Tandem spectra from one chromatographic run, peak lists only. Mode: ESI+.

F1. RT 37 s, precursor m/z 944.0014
206.870(41)
384.178(34)
495.527(39)
639.655(22)
705.873(27)
762.536(27)
773.579(40)
779.074(36)
816.653(23)
836.842(29)
845.478(31)
869.401(23)
923.158(27)
943.990(100)

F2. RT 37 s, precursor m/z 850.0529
185.952(22)
248.903(24)
320.918(29)
388.335(34)
401.247(25)
481.001(22)
535.765(28)
563.945(22)
583.713(26)
604.758(22)
604.944(24)
640.708(22)
655.946(24)
807.995(100)

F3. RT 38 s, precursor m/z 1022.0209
412.803(22)
498.509(24)
650.656(30)
722.773(16)
775.529(18)
820.030(21)
943.014(19)
943.901(23)
943.978(81)
943.987(100)
944.976(22)
945.001(17)
945.981(22)
946.023(28)

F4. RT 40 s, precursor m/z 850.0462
299.948(19)
317.945(21)
411.938(17)
441.661(18)
567.720(19)
581.594(29)
585.990(28)
605.684(21)
675.969(18)
676.070(18)
676.968(19)
705.641(27)
807.997(100)
809.002(40)

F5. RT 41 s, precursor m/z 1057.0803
136.074(55)
137.076(55)
157.012(31)
520.344(27)
531.527(29)
535.388(27)
625.839(21)
657.972(29)
744.769(22)
755.989(25)
943.996(100)
944.974(22)
995.947(27)
995.995(22)

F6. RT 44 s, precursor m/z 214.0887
118.045(13)
120.954(39)
133.985(57)
136.076(100)
150.912(54)
168.926(37)
184.968(45)

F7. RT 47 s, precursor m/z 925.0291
229.925(2)
247.929(2)
321.928(3)
342.914(3)
453.948(5)
545.939(3)
565.952(4)
677.973(10)
678.986(4)
789.988(19)
790.998(2)
921.831(3)
922.009(100)
923.011(30)

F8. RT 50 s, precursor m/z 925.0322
227.925(2)
321.934(4)
341.936(2)
433.946(4)
545.959(3)
563.974(2)
565.959(5)
677.974(7)
678.979(5)
789.990(16)
790.990(3)
807.990(2)
922.011(100)
923.014(33)

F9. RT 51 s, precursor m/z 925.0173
229.920(3)
321.929(3)
341.935(3)
433.932(4)
453.939(3)
545.955(3)
565.959(6)
566.949(3)
657.969(2)
677.971(14)
789.981(11)
790.999(5)
922.010(100)
923.016(34)

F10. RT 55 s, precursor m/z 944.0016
135.003(91)
305.099(75)
334.850(87)
395.994(68)
434.940(73)
459.160(100)
500.502(71)
504.111(66)
507.499(66)
565.962(75)
657.972(68)
674.736(68)
715.674(70)
918.327(68)

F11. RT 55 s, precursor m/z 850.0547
210.995(14)
299.928(15)
339.930(24)
340.931(14)
380.978(16)
411.946(15)
452.959(17)
501.005(16)
563.967(16)
565.962(17)
627.278(15)
807.994(100)
808.087(21)
808.996(26)

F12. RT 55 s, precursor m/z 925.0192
229.924(3)
321.926(3)
341.938(3)
453.943(3)
565.963(6)
677.979(15)
678.977(3)
789.988(12)
790.990(2)
922.011(100)
923.011(39)

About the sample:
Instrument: maXis
Preparation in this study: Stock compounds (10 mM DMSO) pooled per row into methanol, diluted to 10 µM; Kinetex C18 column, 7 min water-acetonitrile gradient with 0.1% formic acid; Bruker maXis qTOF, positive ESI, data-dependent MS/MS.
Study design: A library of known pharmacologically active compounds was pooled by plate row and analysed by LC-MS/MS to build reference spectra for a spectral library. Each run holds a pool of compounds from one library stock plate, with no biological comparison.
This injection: run type: standard; extract: methanol; dose: 10 µM
Data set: NIH Pharmacologically Active Library
Repository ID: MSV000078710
